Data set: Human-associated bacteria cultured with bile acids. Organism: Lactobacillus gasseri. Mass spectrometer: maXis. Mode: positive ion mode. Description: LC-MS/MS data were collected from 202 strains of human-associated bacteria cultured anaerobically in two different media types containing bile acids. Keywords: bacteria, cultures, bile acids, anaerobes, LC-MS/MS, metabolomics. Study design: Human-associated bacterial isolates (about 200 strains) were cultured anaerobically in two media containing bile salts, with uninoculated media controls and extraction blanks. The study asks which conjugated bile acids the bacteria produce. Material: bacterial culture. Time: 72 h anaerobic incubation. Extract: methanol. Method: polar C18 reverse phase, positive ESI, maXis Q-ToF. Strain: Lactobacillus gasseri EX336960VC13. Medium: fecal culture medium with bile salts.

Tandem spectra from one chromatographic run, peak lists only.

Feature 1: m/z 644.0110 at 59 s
| Ion m/z | Height |
| ----- | ----- |
| 112.085 | 12 |
| 123.046 | 12 |
| 136.067 | 14 |
| 143.041 | 13 |
| 145.060 | 13 |
| 153.060 | 13 |
| 232.124 | 23 |
| 284.052 | 15 |
| 372.074 | 17 |
| 405.162 | 13 |
| 480.256 | 21 |
| 641.333 | 100 |
| 642.342 | 50 |
| 644.017 | 19 |

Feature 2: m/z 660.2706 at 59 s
| Ion m/z | Height |
| ----- | ----- |
| 97.028 | 10 |
| 115.039 | 17 |
| 129.102 | 8 |
| 133.048 | 6 |
| 171.075 | 6 |
| 200.130 | 21 |
| 201.131 | 8 |
| 210.113 | 7 |
| 211.062 | 5 |
| 218.139 | 11 |
| 228.118 | 9 |
| 246.135 | 100 |
| 247.135 | 8 |
| 264.144 | 16 |

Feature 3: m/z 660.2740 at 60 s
| Ion m/z | Height |
| ----- | ----- |
| 97.029 | 19 |
| 115.040 | 21 |
| 132.100 | 9 |
| 164.110 | 8 |
| 200.129 | 19 |
| 218.141 | 9 |
| 228.126 | 21 |
| 229.130 | 9 |
| 246.134 | 100 |
| 247.138 | 19 |
| 264.146 | 9 |
| 378.172 | 16 |
| 403.190 | 10 |
| 642.271 | 10 |

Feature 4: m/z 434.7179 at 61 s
| Ion m/z | Height |
| ----- | ----- |
| 86.061 | 61 |
| 112.089 | 44 |
| 155.081 | 58 |
| 169.096 | 51 |
| 171.078 | 65 |
| 173.057 | 54 |
| 197.103 | 65 |
| 214.137 | 54 |
| 244.127 | 54 |
| 254.161 | 100 |
| 284.091 | 43 |
| 313.157 | 50 |
| 347.688 | 57 |
| 427.240 | 80 |

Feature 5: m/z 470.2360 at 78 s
| Ion m/z | Height |
| ----- | ----- |
| 86.097 | 50 |
| 115.086 | 44 |
| 127.086 | 92 |
| 129.101 | 53 |
| 147.080 | 51 |
| 169.101 | 46 |
| 171.078 | 100 |
| 197.107 | 66 |
| 214.133 | 73 |
| 226.114 | 67 |
| 244.131 | 99 |
| 315.164 | 99 |
| 427.248 | 78 |
| 455.238 | 75 |

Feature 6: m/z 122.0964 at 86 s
| Ion m/z | Height |
| ----- | ----- |
| 77.039 | 63 |
| 78.043 | 12 |
| 79.055 | 52 |
| 80.945 | 4 |
| 91.055 | 8 |
| 95.050 | 24 |
| 102.046 | 3 |
| 103.055 | 64 |
| 104.058 | 6 |
| 105.045 | 4 |
| 105.070 | 100 |
| 106.073 | 8 |
| 109.946 | 4 |

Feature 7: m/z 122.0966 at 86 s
| Ion m/z | Height |
| ----- | ----- |
| 77.039 | 100 |
| 79.054 | 95 |
| 81.032 | 8 |
| 81.070 | 5 |
| 89.014 | 6 |
| 91.054 | 6 |
| 93.044 | 5 |
| 93.071 | 5 |
| 95.048 | 14 |
| 103.055 | 65 |
| 104.061 | 11 |
| 105.045 | 30 |
| 105.070 | 95 |
| 106.074 | 17 |

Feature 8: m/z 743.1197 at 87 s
| Ion m/z | Height |
| ----- | ----- |
| 105.070 | 25 |
| 122.097 | 38 |
| 242.184 | 10 |
| 267.060 | 8 |
| 331.949 | 10 |
| 344.098 | 8 |
| 351.079 | 8 |
| 388.980 | 8 |
| 415.143 | 11 |
| 557.323 | 8 |
| 603.269 | 9 |
| 622.029 | 100 |
| 623.032 | 36 |
| 664.028 | 8 |

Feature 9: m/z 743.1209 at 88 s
| Ion m/z | Height |
| ----- | ----- |
| 105.069 | 16 |
| 122.096 | 26 |
| 166.053 | 4 |
| 170.048 | 4 |
| 226.101 | 4 |
| 320.070 | 4 |
| 462.918 | 4 |
| 484.164 | 6 |
| 504.555 | 4 |
| 506.576 | 5 |
| 527.183 | 4 |
| 539.984 | 5 |
| 622.028 | 100 |
| 623.030 | 10 |

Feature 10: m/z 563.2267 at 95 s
| Ion m/z | Height |
| ----- | ----- |
| 97.028 | 12 |
| 110.073 | 5 |
| 115.041 | 8 |
| 120.082 | 8 |
| 189.083 | 12 |
| 232.096 | 8 |
| 234.113 | 48 |
| 235.117 | 10 |
| 262.106 | 23 |
| 280.119 | 100 |
| 281.125 | 7 |
| 286.134 | 7 |
| 298.133 | 8 |
| 481.917 | 6 |

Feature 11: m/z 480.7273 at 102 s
| Ion m/z | Height |
| ----- | ----- |
| 82.067 | 11 |
| 152.040 | 11 |
| 153.065 | 11 |
| 179.827 | 11 |
| 201.122 | 100 |
| 202.126 | 14 |
| 231.068 | 14 |
| 266.087 | 11 |
| 382.077 | 11 |
| 382.176 | 11 |
| 394.154 | 11 |
| 428.951 | 13 |
| 469.243 | 15 |
| 480.729 | 12 |

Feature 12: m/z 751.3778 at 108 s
| Ion m/z | Height |
| ----- | ----- |
| 172.113 | 12 |
| 283.102 | 14 |
| 301.186 | 32 |
| 352.158 | 15 |
| 380.154 | 18 |
| 422.206 | 13 |
| 423.936 | 11 |
| 469.285 | 23 |
| 522.095 | 12 |
| 528.326 | 12 |
| 582.619 | 11 |
| 617.130 | 11 |
| 639.779 | 11 |
| 751.370 | 100 |

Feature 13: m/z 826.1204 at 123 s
| Ion m/z | Height |
| ----- | ----- |
| 130.063 | 4 |
| 188.072 | 50 |
| 190.074 | 4 |
| 205.097 | 16 |
| 622.029 | 100 |
| 623.034 | 12 |
| 624.035 | 4 |

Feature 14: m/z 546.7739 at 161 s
| Ion m/z | Height |
| ----- | ----- |
| 86.097 | 21 |
| 129.103 | 27 |
| 159.093 | 15 |
| 183.150 | 17 |
| 188.071 | 100 |
| 189.079 | 18 |
| 205.099 | 22 |
| 211.143 | 14 |
| 244.111 | 11 |
| 286.141 | 9 |
| 384.189 | 10 |
| 415.238 | 10 |
| 416.238 | 10 |
| 529.271 | 10 |

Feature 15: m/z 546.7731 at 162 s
| Ion m/z | Height |
| ----- | ----- |
| 84.082 | 22 |
| 86.097 | 11 |
| 120.080 | 10 |
| 129.102 | 23 |
| 159.094 | 24 |
| 171.082 | 17 |
| 183.149 | 18 |
| 184.150 | 11 |
| 187.111 | 12 |
| 188.071 | 100 |
| 189.073 | 11 |
| 205.099 | 28 |
| 211.143 | 13 |
| 364.199 | 11 |

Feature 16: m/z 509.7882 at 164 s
| Ion m/z | Height |
| ----- | ----- |
| 86.098 | 100 |
| 87.054 | 18 |
| 183.113 | 31 |
| 200.141 | 17 |
| 211.107 | 12 |
| 226.082 | 21 |
| 228.139 | 26 |
| 229.117 | 13 |
| 244.094 | 28 |
| 322.187 | 39 |
| 323.189 | 13 |
| 357.188 | 17 |
| 358.139 | 22 |
| 435.268 | 24 |

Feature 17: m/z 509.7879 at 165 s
| Ion m/z | Height |
| ----- | ----- |
| 86.097 | 100 |
| 102.059 | 12 |
| 183.113 | 38 |
| 192.101 | 12 |
| 200.137 | 16 |
| 211.112 | 11 |
| 224.146 | 10 |
| 226.082 | 18 |
| 228.133 | 22 |
| 244.079 | 13 |
| 253.165 | 11 |
| 263.134 | 11 |
| 322.190 | 17 |
| 435.272 | 24 |

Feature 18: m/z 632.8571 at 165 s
| Ion m/z | Height |
| ----- | ----- |
| 86.098 | 100 |
| 116.075 | 47 |
| 155.081 | 74 |
| 185.161 | 45 |
| 199.108 | 82 |
| 213.163 | 52 |
| 227.101 | 81 |
| 280.166 | 58 |
| 326.168 | 57 |
| 329.189 | 49 |
| 342.208 | 51 |
| 385.225 | 57 |
| 410.259 | 53 |
| 421.244 | 49 |

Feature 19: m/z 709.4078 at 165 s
| Ion m/z | Height |
| ----- | ----- |
| 84.046 | 11 |
| 159.089 | 11 |
| 183.145 | 15 |
| 186.082 | 9 |
| 211.142 | 11 |
| 213.086 | 10 |
| 215.140 | 100 |
| 244.117 | 11 |
| 279.149 | 10 |
| 316.190 | 15 |
| 331.156 | 11 |
| 427.284 | 9 |
| 566.332 | 62 |
| 602.352 | 11 |

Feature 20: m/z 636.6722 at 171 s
| Ion m/z | Height |
| ----- | ----- |
| 102.054 | 4 |
| 213.162 | 3 |
| 284.126 | 5 |
| 327.177 | 3 |
| 331.096 | 11 |
| 338.139 | 3 |
| 390.218 | 8 |
| 395.697 | 4 |
| 396.196 | 4 |
| 397.204 | 5 |
| 436.230 | 6 |
| 633.179 | 100 |
| 634.183 | 53 |

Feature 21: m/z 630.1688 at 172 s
| Ion m/z | Height |
| ----- | ----- |
| 85.028 | 16 |
| 86.097 | 8 |
| 153.017 | 9 |
| 177.054 | 7 |
| 303.087 | 100 |
| 304.092 | 19 |
| 325.070 | 30 |
| 331.100 | 50 |
| 340.069 | 10 |
| 476.115 | 60 |
| 483.111 | 15 |
| 486.074 | 9 |
| 487.122 | 16 |
| 503.090 | 10 |

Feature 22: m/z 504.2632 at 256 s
| Ion m/z | Height |
| ----- | ----- |
| 120.987 | 6 |
| 227.907 | 6 |
| 257.131 | 8 |
| 290.839 | 7 |
| 365.143 | 6 |
| 378.964 | 7 |
| 398.986 | 7 |
| 408.979 | 9 |
| 422.232 | 8 |
| 430.812 | 6 |
| 463.227 | 7 |
| 468.235 | 7 |
| 486.255 | 25 |
| 504.263 | 100 |

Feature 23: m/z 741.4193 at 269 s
| Ion m/z | Height |
| ----- | ----- |
| 120.077 | 10 |
| 228.119 | 11 |
| 255.112 | 19 |
| 283.108 | 100 |
| 284.112 | 24 |
| 324.220 | 11 |
| 380.156 | 29 |
| 454.923 | 11 |
| 493.250 | 11 |
| 547.875 | 10 |
| 562.825 | 10 |
| 638.084 | 15 |
| 641.235 | 11 |
| 668.453 | 12 |

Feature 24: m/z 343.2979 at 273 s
| Ion m/z | Height |
| ----- | ----- |
| 85.100 | 12 |
| 90.976 | 8 |
| 97.992 | 10 |
| 98.093 | 10 |
| 163.074 | 9 |
| 164.929 | 5 |
| 185.011 | 9 |
| 233.944 | 12 |
| 240.234 | 100 |
| 241.232 | 23 |
| 248.014 | 8 |
| 261.131 | 8 |
| 283.865 | 10 |
| 284.158 | 13 |

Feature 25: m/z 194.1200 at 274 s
| Ion m/z | Height |
| ----- | ----- |
| 91.052 | 9 |
| 105.070 | 8 |
| 107.050 | 90 |
| 125.962 | 6 |
| 135.044 | 100 |
| 145.901 | 7 |
| 155.003 | 9 |
| 167.940 | 13 |
| 170.907 | 6 |
| 182.047 | 7 |
| 190.965 | 6 |
| 194.118 | 8 |

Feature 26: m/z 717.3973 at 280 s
| Ion m/z | Height |
| ----- | ----- |
| 109.102 | 9 |
| 147.114 | 8 |
| 167.104 | 8 |
| 195.139 | 11 |
| 207.135 | 7 |
| 228.146 | 8 |
| 243.215 | 9 |
| 265.209 | 9 |
| 292.962 | 8 |
| 357.278 | 100 |
| 358.280 | 25 |
| 359.056 | 7 |
| 359.285 | 7 |
| 540.756 | 7 |

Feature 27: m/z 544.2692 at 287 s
| Ion m/z | Height |
| ----- | ----- |
| 136.922 | 8 |
| 173.052 | 12 |
| 200.955 | 8 |
| 210.969 | 8 |
| 222.049 | 9 |
| 250.883 | 9 |
| 300.953 | 8 |
| 465.250 | 11 |
| 468.815 | 8 |
| 470.894 | 9 |
| 520.254 | 9 |
| 524.267 | 8 |
| 526.260 | 8 |
| 544.272 | 100 |

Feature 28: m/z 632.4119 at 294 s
| Ion m/z | Height |
| ----- | ----- |
| 355.263 | 100 |
| 356.267 | 27 |
| 373.273 | 25 |
| 374.277 | 9 |
| 429.233 | 3 |
| 431.278 | 21 |
| 432.280 | 4 |
| 447.243 | 12 |
| 448.246 | 3 |
| 465.253 | 32 |
| 466.257 | 7 |
| 483.267 | 6 |

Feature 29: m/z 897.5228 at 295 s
| Ion m/z | Height |
| ----- | ----- |
| 431.284 | 10 |
| 432.288 | 5 |
| 453.264 | 20 |
| 454.267 | 4 |
| 489.236 | 100 |
| 490.241 | 31 |
| 491.234 | 37 |
| 491.297 | 4 |
| 589.237 | 4 |
| 855.520 | 7 |
| 856.527 | 4 |
| 861.554 | 4 |
| 862.546 | 3 |
| 897.525 | 4 |

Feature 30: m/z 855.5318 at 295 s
| Ion m/z | Height |
| ----- | ----- |
| 313.268 | 6 |
| 431.282 | 20 |
| 432.267 | 7 |
| 447.248 | 35 |
| 453.257 | 22 |
| 465.251 | 79 |
| 466.256 | 21 |
| 483.266 | 15 |
| 484.272 | 6 |
| 489.273 | 6 |
| 564.247 | 8 |
| 651.211 | 6 |
| 680.852 | 8 |
| 855.530 | 100 |

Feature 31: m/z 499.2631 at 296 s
| Ion m/z | Height |
| ----- | ----- |
| 331.165 | 4 |
| 407.165 | 5 |
| 413.898 | 4 |
| 425.187 | 4 |
| 427.197 | 4 |
| 435.249 | 11 |
| 436.259 | 10 |
| 445.222 | 7 |
| 447.242 | 7 |
| 453.258 | 100 |
| 454.262 | 25 |
| 455.267 | 12 |
| 468.257 | 4 |
| 471.274 | 9 |

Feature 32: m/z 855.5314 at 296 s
| Ion m/z | Height |
| ----- | ----- |
| 116.068 | 7 |
| 129.102 | 8 |
| 355.263 | 14 |
| 431.275 | 13 |
| 432.288 | 14 |
| 447.240 | 35 |
| 448.248 | 8 |
| 453.263 | 10 |
| 465.253 | 92 |
| 466.251 | 10 |
| 483.269 | 17 |
| 756.529 | 9 |
| 799.720 | 7 |
| 855.528 | 100 |

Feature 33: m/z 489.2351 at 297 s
| Ion m/z | Height |
| ----- | ----- |
| 80.948 | 60 |
| 82.948 | 16 |
| 83.064 | 16 |
| 355.259 | 15 |
| 411.222 | 22 |
| 420.225 | 23 |
| 431.280 | 69 |
| 432.271 | 19 |
| 433.239 | 30 |
| 447.244 | 100 |
| 448.242 | 19 |
| 453.261 | 73 |
| 454.257 | 31 |
| 465.256 | 67 |

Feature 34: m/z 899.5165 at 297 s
| Ion m/z | Height |
| ----- | ----- |
| 82.946 | 7 |
| 149.072 | 3 |
| 431.272 | 4 |
| 453.261 | 15 |
| 489.236 | 100 |
| 490.239 | 26 |
| 491.235 | 21 |
| 492.238 | 11 |
| 494.286 | 6 |
| 565.288 | 3 |
| 601.877 | 3 |
| 644.421 | 3 |
| 658.319 | 4 |
| 662.879 | 3 |

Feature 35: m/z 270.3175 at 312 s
| Ion m/z | Height |
| ----- | ----- |
| 84.045 | 5 |
| 84.963 | 4 |
| 85.100 | 3 |
| 85.962 | 4 |
| 138.063 | 4 |
| 176.005 | 6 |
| 184.205 | 7 |
| 186.222 | 78 |
| 187.228 | 8 |
| 194.907 | 3 |
| 197.993 | 3 |
| 211.909 | 4 |
| 226.165 | 3 |
| 270.316 | 100 |

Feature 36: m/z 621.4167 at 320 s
| Ion m/z | Height |
| ----- | ----- |
| 287.946 | 8 |
| 331.950 | 14 |
| 351.963 | 8 |
| 393.971 | 25 |
| 413.972 | 13 |
| 415.972 | 10 |
| 455.984 | 16 |
| 458.973 | 7 |
| 475.992 | 31 |
| 477.990 | 35 |
| 478.992 | 8 |
| 540.006 | 100 |
| 541.003 | 15 |
| 558.016 | 29 |

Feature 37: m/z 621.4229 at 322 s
| Ion m/z | Height |
| ----- | ----- |
| 289.942 | 9 |
| 331.958 | 12 |
| 351.960 | 13 |
| 393.972 | 35 |
| 395.967 | 11 |
| 413.978 | 19 |
| 415.972 | 20 |
| 455.987 | 24 |
| 457.988 | 8 |
| 475.994 | 29 |
| 477.991 | 44 |
| 540.008 | 100 |
| 541.010 | 13 |
| 558.016 | 32 |

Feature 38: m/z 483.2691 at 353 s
| Ion m/z | Height |
| ----- | ----- |
| 86.100 | 6 |
| 104.108 | 12 |
| 149.131 | 5 |
| 173.129 | 5 |
| 184.077 | 16 |
| 308.070 | 4 |
| 311.129 | 6 |
| 312.962 | 5 |
| 378.083 | 4 |
| 437.265 | 100 |
| 437.752 | 4 |
| 438.266 | 45 |
| 453.254 | 5 |
| 455.275 | 4 |

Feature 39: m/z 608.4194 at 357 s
| Ion m/z | Height |
| ----- | ----- |
| 135.117 | 3 |
| 357.280 | 100 |
| 358.283 | 29 |
| 359.286 | 4 |
| 403.271 | 5 |
| 431.249 | 11 |
| 449.256 | 24 |
| 450.258 | 4 |
| 467.267 | 9 |

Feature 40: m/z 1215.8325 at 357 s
| Ion m/z | Height |
| ----- | ----- |
| 431.256 | 4 |
| 437.266 | 9 |
| 823.538 | 100 |
| 824.542 | 50 |
| 825.545 | 16 |
| 826.553 | 4 |
| 829.555 | 19 |
| 830.555 | 5 |

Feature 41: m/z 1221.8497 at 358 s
| Ion m/z | Height |
| ----- | ----- |
| 437.263 | 48 |
| 438.271 | 15 |
| 823.554 | 4 |
| 824.544 | 13 |
| 825.545 | 12 |
| 826.546 | 4 |
| 829.558 | 100 |
| 830.561 | 50 |
| 831.559 | 13 |

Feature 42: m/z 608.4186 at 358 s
| Ion m/z | Height |
| ----- | ----- |
| 161.137 | 5 |
| 163.149 | 6 |
| 243.210 | 6 |
| 261.181 | 6 |
| 357.281 | 100 |
| 358.285 | 23 |
| 412.775 | 8 |
| 415.279 | 5 |
| 431.244 | 12 |
| 432.249 | 5 |
| 449.256 | 42 |
| 450.260 | 9 |
| 467.271 | 23 |
| 608.418 | 8 |

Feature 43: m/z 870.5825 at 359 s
| Ion m/z | Height |
| ----- | ----- |
| 80.948 | 11 |
| 82.945 | 12 |
| 216.065 | 14 |
| 306.281 | 11 |
| 337.276 | 100 |
| 338.283 | 20 |
| 417.238 | 11 |
| 437.265 | 14 |
| 460.288 | 20 |
| 473.240 | 20 |
| 475.241 | 58 |
| 476.246 | 16 |
| 478.296 | 72 |
| 480.246 | 13 |

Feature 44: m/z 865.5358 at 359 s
| Ion m/z | Height |
| ----- | ----- |
| 80.947 | 14 |
| 82.947 | 6 |
| 158.970 | 5 |
| 310.106 | 5 |
| 337.274 | 17 |
| 437.263 | 13 |
| 439.275 | 6 |
| 455.279 | 5 |
| 460.292 | 5 |
| 473.243 | 100 |
| 474.247 | 31 |
| 475.239 | 36 |
| 478.298 | 11 |
| 826.540 | 5 |

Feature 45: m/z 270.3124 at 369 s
| Ion m/z | Height |
| ----- | ----- |
| 102.124 | 16 |
| 151.149 | 8 |
| 175.097 | 7 |
| 186.226 | 11 |
| 211.114 | 6 |
| 213.136 | 7 |
| 227.032 | 7 |
| 245.071 | 4 |
| 256.279 | 11 |
| 263.167 | 5 |
| 270.316 | 100 |

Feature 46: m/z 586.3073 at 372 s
| Ion m/z | Height |
| ----- | ----- |
| 80.950 | 6 |
| 86.098 | 9 |
| 104.108 | 31 |
| 313.283 | 8 |
| 329.156 | 6 |
| 352.040 | 5 |
| 428.863 | 6 |
| 458.683 | 6 |
| 459.248 | 100 |
| 460.258 | 15 |
| 460.337 | 6 |
| 518.321 | 12 |
| 519.323 | 7 |
| 520.271 | 8 |

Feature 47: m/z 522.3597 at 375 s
| Ion m/z | Height |
| ----- | ----- |
| 86.095 | 10 |
| 104.106 | 8 |
| 125.001 | 3 |
| 146.990 | 5 |
| 155.008 | 3 |
| 163.017 | 3 |
| 184.073 | 100 |
| 185.075 | 14 |
| 186.902 | 4 |
| 252.729 | 3 |
| 333.331 | 4 |
| 360.321 | 6 |
| 460.257 | 8 |
| 461.256 | 4 |

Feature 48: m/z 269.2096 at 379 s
| Ion m/z | Height |
| ----- | ----- |
| 81.070 | 60 |
| 107.085 | 73 |
| 109.067 | 48 |
| 160.106 | 76 |
| 187.220 | 51 |
| 222.140 | 70 |
| 229.054 | 100 |
| 245.085 | 81 |

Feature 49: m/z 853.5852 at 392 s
| Ion m/z | Height |
| ----- | ----- |
| 109.024 | 9 |
| 188.973 | 7 |
| 215.020 | 7 |
| 226.951 | 11 |
| 377.079 | 7 |
| 378.919 | 11 |
| 479.216 | 8 |
| 497.262 | 9 |
| 673.078 | 8 |
| 716.424 | 8 |
| 719.791 | 7 |
| 795.591 | 12 |
| 826.318 | 9 |
| 853.581 | 100 |

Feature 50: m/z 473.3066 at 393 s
| Ion m/z | Height |
| ----- | ----- |
| 90.975 | 25 |
| 184.898 | 9 |
| 185.129 | 8 |
| 200.952 | 24 |
| 231.041 | 11 |
| 250.180 | 8 |
| 266.856 | 9 |
| 266.931 | 8 |
| 364.425 | 12 |
| 415.308 | 27 |
| 427.267 | 8 |
| 433.232 | 8 |
| 471.338 | 10 |
| 473.312 | 100 |

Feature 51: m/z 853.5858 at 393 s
| Ion m/z | Height |
| ----- | ----- |
| 162.025 | 11 |
| 200.954 | 16 |
| 226.953 | 39 |
| 242.939 | 11 |
| 465.272 | 12 |
| 496.798 | 13 |
| 514.898 | 14 |
| 524.818 | 11 |
| 545.135 | 11 |
| 556.828 | 10 |
| 582.884 | 13 |
| 665.385 | 14 |
| 670.622 | 12 |
| 853.582 | 100 |

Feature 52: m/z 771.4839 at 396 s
| Ion m/z | Height |
| ----- | ----- |
| 90.976 | 14 |
| 133.107 | 10 |
| 201.163 | 17 |
| 226.952 | 40 |
| 288.159 | 13 |
| 320.977 | 12 |
| 336.918 | 10 |
| 357.278 | 20 |
| 358.278 | 12 |
| 362.924 | 16 |
| 378.912 | 20 |
| 437.195 | 15 |
| 462.897 | 14 |
| 771.482 | 100 |

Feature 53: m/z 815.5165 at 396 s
| Ion m/z | Height |
| ----- | ----- |
| 90.977 | 20 |
| 124.996 | 8 |
| 128.955 | 15 |
| 184.074 | 100 |
| 200.954 | 16 |
| 204.085 | 15 |
| 226.954 | 32 |
| 281.154 | 9 |
| 408.778 | 8 |
| 472.834 | 8 |
| 608.646 | 10 |
| 654.027 | 8 |
| 770.201 | 9 |
| 815.504 | 25 |

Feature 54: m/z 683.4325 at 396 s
| Ion m/z | Height |
| ----- | ----- |
| 169.013 | 8 |
| 184.889 | 6 |
| 226.951 | 13 |
| 345.239 | 14 |
| 481.251 | 6 |
| 511.252 | 5 |
| 525.287 | 5 |
| 546.347 | 10 |
| 566.161 | 6 |
| 615.190 | 6 |
| 616.310 | 6 |
| 627.528 | 7 |
| 664.395 | 5 |
| 683.434 | 100 |

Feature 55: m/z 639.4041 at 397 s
| Ion m/z | Height |
| ----- | ----- |
| 90.976 | 6 |
| 158.964 | 8 |
| 166.932 | 7 |
| 200.954 | 5 |
| 226.955 | 7 |
| 431.044 | 6 |
| 456.118 | 8 |
| 459.290 | 8 |
| 509.032 | 6 |
| 523.190 | 6 |
| 540.318 | 10 |
| 587.318 | 9 |
| 637.465 | 6 |
| 639.408 | 100 |

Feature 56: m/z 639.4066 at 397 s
| Ion m/z | Height |
| ----- | ----- |
| 161.094 | 7 |
| 174.951 | 5 |
| 214.144 | 6 |
| 231.087 | 6 |
| 232.910 | 6 |
| 283.260 | 8 |
| 298.869 | 6 |
| 345.318 | 6 |
| 480.795 | 7 |
| 578.459 | 5 |
| 579.630 | 8 |
| 595.361 | 7 |
| 637.304 | 5 |
| 639.409 | 100 |

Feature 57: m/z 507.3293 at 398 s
| Ion m/z | Height |
| ----- | ----- |
| 121.017 | 9 |
| 188.095 | 10 |
| 200.113 | 12 |
| 211.950 | 10 |
| 246.021 | 12 |
| 256.270 | 8 |
| 292.819 | 8 |
| 311.285 | 11 |
| 327.115 | 11 |
| 437.188 | 9 |
| 462.268 | 8 |
| 493.370 | 11 |
| 505.229 | 8 |
| 507.329 | 100 |

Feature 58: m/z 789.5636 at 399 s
| Ion m/z | Height |
| ----- | ----- |
| 174.954 | 12 |
| 184.074 | 83 |
| 185.074 | 10 |
| 200.956 | 9 |
| 242.849 | 16 |
| 242.932 | 15 |
| 310.927 | 42 |
| 322.880 | 10 |
| 377.245 | 16 |
| 378.912 | 38 |
| 401.118 | 10 |
| 484.795 | 11 |
| 736.762 | 9 |
| 789.561 | 100 |

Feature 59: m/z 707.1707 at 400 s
| Ion m/z | Height |
| ----- | ----- |
| 158.965 | 21 |
| 174.950 | 13 |
| 186.990 | 10 |
| 200.951 | 10 |
| 226.952 | 41 |
| 299.964 | 10 |
| 325.043 | 11 |
| 336.926 | 13 |
| 368.891 | 10 |
| 400.893 | 9 |
| 559.175 | 9 |
| 567.577 | 9 |
| 705.503 | 9 |
| 707.163 | 100 |

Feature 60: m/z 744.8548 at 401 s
| Ion m/z | Height |
| ----- | ----- |
| 90.974 | 14 |
| 158.964 | 13 |
| 184.075 | 8 |
| 200.953 | 100 |
| 226.952 | 16 |
| 264.275 | 8 |
| 310.930 | 7 |
| 336.930 | 26 |
| 346.889 | 6 |
| 472.820 | 9 |
| 472.895 | 9 |
| 545.860 | 7 |
| 560.489 | 7 |
| 685.309 | 7 |

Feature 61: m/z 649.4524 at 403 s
| Ion m/z | Height |
| ----- | ----- |
| 90.976 | 15 |
| 158.976 | 10 |
| 200.953 | 17 |
| 226.957 | 10 |
| 235.085 | 13 |
| 260.141 | 10 |
| 261.014 | 12 |
| 310.924 | 13 |
| 392.918 | 10 |
| 442.238 | 12 |
| 520.797 | 11 |
| 537.192 | 11 |
| 647.400 | 10 |
| 649.448 | 100 |

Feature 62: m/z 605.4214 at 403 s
| Ion m/z | Height |
| ----- | ----- |
| 90.976 | 10 |
| 119.090 | 6 |
| 128.950 | 11 |
| 158.963 | 6 |
| 184.891 | 16 |
| 193.082 | 6 |
| 193.170 | 7 |
| 200.953 | 34 |
| 242.939 | 6 |
| 262.922 | 7 |
| 271.894 | 6 |
| 336.924 | 7 |
| 380.211 | 10 |
| 605.422 | 100 |

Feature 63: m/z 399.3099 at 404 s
| Ion m/z | Height |
| ----- | ----- |
| 105.072 | 5 |
| 121.101 | 6 |
| 188.999 | 5 |
| 209.950 | 4 |
| 211.062 | 7 |
| 252.276 | 15 |
| 273.078 | 7 |
| 298.268 | 10 |
| 299.271 | 9 |
| 343.230 | 4 |
| 396.439 | 7 |
| 397.185 | 6 |
| 399.308 | 100 |

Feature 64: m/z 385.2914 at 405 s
| Ion m/z | Height |
| ----- | ----- |
| 80.950 | 7 |
| 90.978 | 14 |
| 99.007 | 5 |
| 184.890 | 13 |
| 189.031 | 5 |
| 271.209 | 5 |
| 341.174 | 4 |
| 383.272 | 5 |
| 385.293 | 100 |

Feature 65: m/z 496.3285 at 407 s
| Ion m/z | Height |
| ----- | ----- |
| 90.978 | 69 |
| 128.950 | 6 |
| 158.963 | 96 |
| 184.072 | 15 |
| 195.005 | 7 |
| 195.943 | 8 |
| 226.950 | 93 |
| 252.877 | 6 |
| 255.255 | 7 |
| 259.281 | 7 |
| 352.825 | 8 |
| 413.209 | 9 |
| 493.228 | 10 |
| 496.328 | 100 |

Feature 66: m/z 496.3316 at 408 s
| Ion m/z | Height |
| ----- | ----- |
| 84.065 | 7 |
| 90.976 | 72 |
| 128.960 | 11 |
| 139.036 | 8 |
| 158.965 | 84 |
| 170.079 | 7 |
| 215.118 | 8 |
| 226.880 | 14 |
| 226.952 | 100 |
| 257.147 | 8 |
| 286.983 | 7 |
| 317.175 | 8 |
| 493.221 | 7 |
| 496.329 | 79 |

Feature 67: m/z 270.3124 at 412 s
| Ion m/z | Height |
| ----- | ----- |
| 102.127 | 15 |
| 145.104 | 16 |
| 155.114 | 15 |
| 157.084 | 13 |
| 184.207 | 24 |
| 185.208 | 9 |
| 186.222 | 100 |
| 187.229 | 33 |
| 199.111 | 8 |
| 210.183 | 12 |
| 211.088 | 14 |
| 226.135 | 12 |
| 227.265 | 16 |
| 255.180 | 17 |

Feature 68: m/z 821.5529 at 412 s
| Ion m/z | Height |
| ----- | ----- |
| 181.994 | 5 |
| 184.072 | 47 |
| 216.927 | 7 |
| 226.948 | 11 |
| 227.087 | 5 |
| 435.212 | 5 |
| 566.816 | 6 |
| 586.859 | 6 |
| 627.363 | 5 |
| 746.824 | 5 |
| 799.065 | 6 |
| 819.018 | 7 |
| 820.036 | 7 |
| 821.549 | 100 |

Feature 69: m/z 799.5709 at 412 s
| Ion m/z | Height |
| ----- | ----- |
| 158.962 | 11 |
| 184.075 | 37 |
| 226.953 | 23 |
| 245.150 | 8 |
| 310.209 | 9 |
| 337.263 | 11 |
| 353.258 | 15 |
| 355.264 | 100 |
| 356.265 | 33 |
| 373.275 | 15 |
| 390.875 | 9 |
| 520.762 | 7 |
| 727.511 | 14 |
| 796.177 | 7 |

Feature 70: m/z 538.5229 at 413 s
| Ion m/z | Height |
| ----- | ----- |
| 102.091 | 8 |
| 128.957 | 11 |
| 158.962 | 8 |
| 200.952 | 86 |
| 252.266 | 9 |
| 256.265 | 13 |
| 264.269 | 100 |
| 265.274 | 20 |
| 282.276 | 23 |
| 283.262 | 22 |
| 284.292 | 21 |
| 311.295 | 27 |
| 536.522 | 6 |
| 536.577 | 6 |

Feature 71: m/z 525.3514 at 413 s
| Ion m/z | Height |
| ----- | ----- |
| 90.977 | 7 |
| 109.078 | 9 |
| 121.103 | 8 |
| 169.037 | 11 |
| 184.073 | 21 |
| 184.888 | 14 |
| 185.893 | 7 |
| 221.926 | 9 |
| 252.876 | 17 |
| 253.278 | 7 |
| 286.310 | 7 |
| 320.867 | 16 |
| 417.287 | 7 |
| 525.353 | 100 |

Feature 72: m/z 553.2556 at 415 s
| Ion m/z | Height |
| ----- | ----- |
| 90.979 | 5 |
| 158.966 | 9 |
| 216.924 | 9 |
| 272.859 | 4 |
| 298.350 | 5 |
| 349.216 | 10 |
| 419.187 | 7 |
| 420.191 | 4 |
| 437.268 | 5 |
| 507.371 | 5 |
| 550.629 | 23 |
| 551.365 | 4 |
| 551.635 | 21 |
| 553.255 | 100 |

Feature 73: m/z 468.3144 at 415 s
| Ion m/z | Height |
| ----- | ----- |
| 132.997 | 55 |
| 140.075 | 66 |
| 146.040 | 64 |
| 156.068 | 73 |
| 208.099 | 100 |
| 211.047 | 60 |
| 228.230 | 75 |
| 285.819 | 64 |
| 291.253 | 56 |
| 335.241 | 84 |
| 347.303 | 55 |
| 426.262 | 79 |
| 447.366 | 67 |
| 465.299 | 62 |

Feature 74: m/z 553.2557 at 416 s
| Ion m/z | Height |
| ----- | ----- |
| 80.951 | 2 |
| 90.975 | 3 |
| 104.106 | 2 |
| 119.086 | 3 |
| 216.923 | 4 |
| 226.948 | 2 |
| 264.271 | 3 |
| 419.184 | 12 |
| 420.362 | 2 |
| 422.164 | 2 |
| 437.254 | 4 |
| 550.629 | 8 |
| 551.627 | 4 |
| 553.256 | 100 |

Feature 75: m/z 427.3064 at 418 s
| Ion m/z | Height |
| ----- | ----- |
| 81.033 | 4 |
| 90.976 | 100 |
| 158.963 | 51 |
| 163.032 | 5 |
| 164.917 | 5 |
| 166.083 | 5 |
| 184.889 | 7 |
| 226.879 | 5 |
| 226.953 | 31 |
| 301.150 | 6 |
| 318.030 | 4 |
| 368.065 | 5 |
| 425.287 | 65 |
| 427.305 | 74 |

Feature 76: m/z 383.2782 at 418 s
| Ion m/z | Height |
| ----- | ----- |
| 107.085 | 7 |
| 109.104 | 10 |
| 174.138 | 9 |
| 256.149 | 9 |
| 339.337 | 5 |
| 340.361 | 9 |
| 383.274 | 100 |

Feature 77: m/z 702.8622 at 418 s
| Ion m/z | Height |
| ----- | ----- |
| 90.977 | 14 |
| 158.964 | 35 |
| 184.076 | 3 |
| 226.875 | 5 |
| 226.951 | 100 |
| 264.268 | 6 |
| 294.873 | 4 |
| 294.936 | 4 |
| 362.929 | 13 |
| 430.923 | 6 |
| 617.136 | 4 |
| 674.429 | 3 |

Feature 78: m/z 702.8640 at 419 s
| Ion m/z | Height |
| ----- | ----- |
| 90.976 | 15 |
| 158.964 | 15 |
| 184.075 | 6 |
| 226.951 | 100 |
| 227.957 | 6 |
| 294.933 | 10 |
| 362.930 | 11 |
| 430.913 | 9 |

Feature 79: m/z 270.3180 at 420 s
| Ion m/z | Height |
| ----- | ----- |
| 79.053 | 3 |
| 102.130 | 7 |
| 105.068 | 3 |
| 114.127 | 3 |
| 158.193 | 3 |
| 181.097 | 4 |
| 181.146 | 3 |
| 186.222 | 50 |
| 187.227 | 5 |
| 214.001 | 3 |
| 224.232 | 2 |
| 254.248 | 3 |
| 268.153 | 2 |
| 270.317 | 100 |

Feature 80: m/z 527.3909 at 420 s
| Ion m/z | Height |
| ----- | ----- |
| 90.976 | 11 |
| 120.994 | 9 |
| 126.975 | 10 |
| 128.958 | 12 |
| 158.969 | 30 |
| 184.888 | 31 |
| 200.950 | 28 |
| 226.950 | 19 |
| 252.877 | 28 |
| 283.265 | 21 |
| 457.326 | 13 |
| 522.597 | 12 |
| 524.270 | 11 |
| 527.390 | 100 |

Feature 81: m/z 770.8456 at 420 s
| Ion m/z | Height |
| ----- | ----- |
| 90.980 | 3 |
| 158.966 | 20 |
| 184.073 | 4 |
| 200.948 | 3 |
| 226.951 | 100 |
| 264.266 | 5 |
| 294.940 | 5 |
| 310.933 | 4 |
| 362.923 | 23 |
| 377.235 | 3 |
| 404.912 | 5 |
| 430.909 | 14 |
| 592.570 | 3 |
| 767.232 | 4 |

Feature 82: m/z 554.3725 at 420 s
| Ion m/z | Height |
| ----- | ----- |
| 90.978 | 8 |
| 158.962 | 26 |
| 216.921 | 22 |
| 226.951 | 43 |
| 280.888 | 11 |
| 283.265 | 8 |
| 284.267 | 8 |
| 311.298 | 30 |
| 358.095 | 8 |
| 375.004 | 10 |
| 427.936 | 7 |
| 437.266 | 9 |
| 495.186 | 8 |
| 554.370 | 100 |
